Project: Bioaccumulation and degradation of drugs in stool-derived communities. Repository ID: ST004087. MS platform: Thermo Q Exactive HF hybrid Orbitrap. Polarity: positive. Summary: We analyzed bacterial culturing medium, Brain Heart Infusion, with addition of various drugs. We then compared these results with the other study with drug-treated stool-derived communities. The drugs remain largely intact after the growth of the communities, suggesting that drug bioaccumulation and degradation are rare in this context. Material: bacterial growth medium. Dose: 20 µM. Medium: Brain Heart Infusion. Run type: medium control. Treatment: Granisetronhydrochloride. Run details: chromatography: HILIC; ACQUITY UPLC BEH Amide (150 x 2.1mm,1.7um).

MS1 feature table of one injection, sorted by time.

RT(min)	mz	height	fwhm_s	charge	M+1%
2.66	445.2295	8.9e5	3	-	-
2.66	114.0664	8.1e5	3	-	-
2.66	147.0764	6.9e5	3	-	-
2.66	164.0918	6.6e5	5	-	-
2.66	547.2510	6.2e5	2	-	-
2.66	265.0585	5.8e5	2	-	-
2.66	350.1743	5.0e5	2	-	-
2.66	805.4198	5.0e5	2	-	-
2.66	421.2294	4.9e5	4	-	-
2.66	129.0548	4.0e5	3	-	-
2.66	513.3400	3.8e5	2	-	-
2.67	331.1976	4.1e6	3	1	16
2.67	133.0739	2.0e6	2	-	-
2.67	374.1380	1.2e6	2	-	-
2.67	254.1864	1.0e6	2	-	-
2.67	342.2135	8.0e5	3	-	-
2.67	300.1665	7.8e5	3	-	-
2.67	852.4969	7.2e5	2	-	-
2.67	254.1113	6.3e5	2	-	-
2.67	318.1298	5.7e5	2	-	-
2.67	812.4520	5.3e5	2	-	-
2.67	111.0443	4.8e5	3	-	-
2.67	500.2712	4.7e5	5	-	-
2.67	69.8116	4.4e5	2	-	-
2.67	198.0873	4.1e6	2	1	13
2.67	359.2653	3.9e6	3	1	23
2.67	619.3274	2.0e6	5	1	38
2.67	264.1013	2.0e6	2	-	-
2.67	401.2030	1.9e6	2	-	-
2.67	366.1637	1.7e6	3	-	-
2.67	436.2165	1.6e6	6	-	-
2.67	458.2610	1.3e6	4	-	-
2.67	266.1863	1.1e6	2	-	-
2.67	195.1129	1.0e6	2	-	-
2.67	201.1233	8.6e5	8	-	-
2.67	475.2521	8.4e5	2	-	-
2.67	531.2771	8.1e5	3	-	-
2.67	423.2348	7.0e5	3	-	-
2.67	773.4299	6.8e5	2	-	-
2.67	131.0816	6.5e5	2	-	-
2.67	498.3400	6.2e5	2	-	-
2.67	464.2146	5.8e5	3	-	-
2.67	255.1453	5.6e5	2	-	-
2.67	110.0602	4.2e5	4	-	-
2.68	373.2810	3.5e6	4	1	19
2.68	281.1132	2.9e6	3	1	19
2.68	527.2464	2.9e6	2	-	-
2.68	279.1010	2.7e6	2	-	-
2.68	157.0608	2.4e6	2	-	-
2.68	562.2541	1.8e6	3	1	29
2.68	262.1285	1.6e6	4	-	-
2.68	465.2823	1.6e6	3	1	29
2.68	230.1136	1.5e6	2	-	-
2.68	488.2712	1.2e6	2	-	-
2.68	314.1709	9.0e5	4	-	-
2.68	340.1497	8.2e5	3	-	-
2.68	275.1236	7.9e5	3	-	-
2.68	388.2076	6.4e5	4	-	-
2.68	308.1275	5.9e5	2	-	-
2.68	412.1828	5.4e5	2	-	-
2.68	458.3088	5.3e5	8	-	-
2.68	615.3341	4.8e5	3	-	-
2.68	86.0443	4.8e5	2	-	-
2.68	559.3082	4.2e5	2	-	-
2.68	543.3144	3.5e5	4	-	-
2.69	244.1293	4.8e6	4	1	11
2.69	306.1659	4.5e6	3	1	15
2.69	546.2769	1.5e6	2	1	21
2.69	388.1351	1.2e6	2	-	-
2.69	325.1492	1.1e6	2	-	-
2.69	133.0609	1.1e6	3	-	-
2.69	589.3190	1.0e6	2	-	-
2.69	491.2830	7.5e5	2	-	-
2.69	370.2087	6.0e5	2	-	-
2.69	291.1552	5.7e5	3	-	-
2.69	316.1771	5.5e5	2	-	-
2.69	407.2652	5.2e5	6	-	-
2.69	245.0971	5.0e5	4	-	-
2.69	549.2278	4.2e5	2	-	-
2.69	280.2020	2.0e6	2	-	-
2.69	233.1496	1.9e6	3	-	-
2.69	268.1269	1.8e6	3	-	-
2.69	118.0613	1.7e6	2	-	-
2.69	527.2817	1.0e6	3	-	-
2.69	276.1377	9.8e5	2	-	-
2.69	382.2449	7.5e5	2	-	-
2.69	61.5356	5.6e5	3	-	-
2.69	273.1445	5.3e5	12	-	-
2.69	767.3567	5.2e5	2	-	-
2.69	459.2451	4.4e5	2	-	-
2.69	61.5365	4.0e5	2	-	-
2.69	465.2188	3.5e5	2	-	-
2.70	497.2720	4.7e6	2	1	34
2.70	290.1710	4.5e6	2	-	-
2.70	528.2303	3.8e6	2	1	24
2.70	423.1978	2.5e6	3	1	20
2.70	277.1395	1.8e6	5	-	-
2.70	374.2031	1.7e6	2	-	-
2.70	271.1289	1.6e6	2	-	-
2.70	635.2825	1.2e6	4	1	43
2.70	363.1511	1.1e6	2	-	-
2.70	67.2894	9.7e5	2	-	-
2.70	565.2618	8.8e5	3	-	-
2.70	460.2403	8.8e5	3	-	-
2.70	472.2397	8.1e5	4	-	-
2.70	462.2561	7.7e5	2	-	-
2.70	499.2880	7.6e5	3	-	-
2.70	212.1030	7.6e5	7	-	-
2.70	391.2192	7.6e5	2	-	-
2.70	508.2389	7.5e5	3	-	-
2.70	199.1078	6.7e5	3	-	-
2.70	67.2906	6.4e5	3	-	-
2.70	88.1125	6.3e5	25	-	-
2.70	339.1651	6.3e5	10	-	-
2.70	425.2509	6.2e5	3	-	-
2.70	239.1139	6.2e5	2	-	-
2.70	509.2434	5.5e5	2	-	-
2.70	433.2293	5.4e5	5	-	-
2.70	385.2079	5.4e5	4	-	-
2.70	519.2538	5.3e5	2	-	-
2.70	857.4253	4.8e5	2	-	-
2.70	171.1492	4.8e5	24	-	-
2.70	504.2663	4.4e5	3	-	-
2.70	210.0432	4.3e5	3	-	-
2.70	372.1880	4.1e5	3	-	-
2.70	658.3410	3.8e5	2	-	-
2.70	586.3197	3.7e5	3	-	-
2.71	755.3937	3.9e6	2	1	47
2.71	214.1186	2.6e6	2	-	-
2.71	83.0608	2.4e6	2	-	-
2.71	362.1923	1.8e6	4	-	-
2.71	84.0448	1.8e6	2	-	-
2.71	646.3405	1.1e6	2	-	-
2.71	121.0626	1.1e6	2	-	-
2.71	530.2945	1.1e6	2	-	-
2.71	418.2295	9.7e5	3	-	-
2.71	244.1657	9.2e5	2	-	-
2.71	328.1978	8.9e5	2	-	-
2.71	415.2189	8.4e5	4	-	-
2.71	492.2669	7.5e5	2	-	-
2.71	206.1024	6.9e5	2	-	-
2.71	215.1026	6.7e5	5	-	-
2.71	671.3508	6.7e5	2	1	49
2.71	360.1876	6.3e5	4	-	-
2.71	432.2455	6.1e5	4	-	-
2.71	503.2823	6.1e5	2	-	-
2.71	148.0605	5.5e5	3	-	-
2.71	369.1759	4.9e5	2	-	-
2.71	319.1503	3.8e5	2	-	-
2.71	98.0603	3.6e5	2	-	-
2.71	315.1661	4.2e6	2	1	14
2.71	348.1766	3.8e6	4	1	16
2.71	466.2274	3.7e6	3	1	21
2.71	333.1766	1.9e6	6	-	-
2.71	311.1237	1.8e6	2	-	-
2.71	278.1166	1.5e6	2	-	-
2.71	381.1872	1.3e6	4	-	-
2.71	373.2559	1.2e6	2	-	-
2.71	665.3130	9.9e5	2	-	-
2.71	506.2339	9.7e5	3	-	-
2.71	112.0507	9.6e5	2	-	-
2.71	515.2828	9.0e5	5	-	-
2.71	419.2137	8.6e5	4	-	-
2.71	529.2978	8.5e5	2	-	-
2.71	471.2565	8.3e5	4	-	-
2.71	419.2431	8.0e5	2	-	-
2.71	879.4560	7.6e5	2	-	-
2.71	425.1068	7.2e5	2	-	-
2.71	474.2559	6.2e5	8	-	-
2.71	563.3028	5.8e5	3	-	-
2.71	451.2648	5.8e5	4	-	-
2.71	485.2719	5.6e5	8	-	-
2.71	336.1794	5.5e5	2	-	-
2.71	577.3348	5.4e5	2	-	-
2.71	892.4464	5.2e5	2	2	126
2.71	448.2402	5.1e5	3	-	-
2.71	775.3970	5.0e5	2	-	-
2.71	338.1463	4.9e5	2	-	-
2.71	330.1661	4.8e5	3	-	-
2.71	382.1609	4.7e5	4	-	-
2.71	461.2243	3.7e5	4	-	-
2.71	111.0599	3.6e5	3	-	-
2.71	61.7816	3.5e5	5	-	-
2.72	304.1503	3.9e6	4	1	16
2.72	184.0717	3.1e6	2	-	-
2.72	456.3182	2.2e6	4	1	24
2.72	359.1925	1.3e6	3	-	-
2.72	545.2362	1.1e6	2	-	-
2.72	377.2034	9.2e5	5	-	-
2.72	513.3395	8.5e5	3	-	-
2.72	296.1241	7.4e5	2	-	-
2.72	413.2031	6.6e5	3	-	-
2.72	143.0816	4.8e5	2	-	-
2.72	399.2238	4.5e5	4	-	-
2.72	593.3127	3.6e5	2	-	-
2.72	489.2672	3.5e5	2	-	-
2.73	337.1607	1.3e6	3	-	-
2.73	288.1556	1.0e6	3	-	-
2.73	260.1242	7.3e5	3	-	-
2.73	297.1080	6.9e5	2	-	-
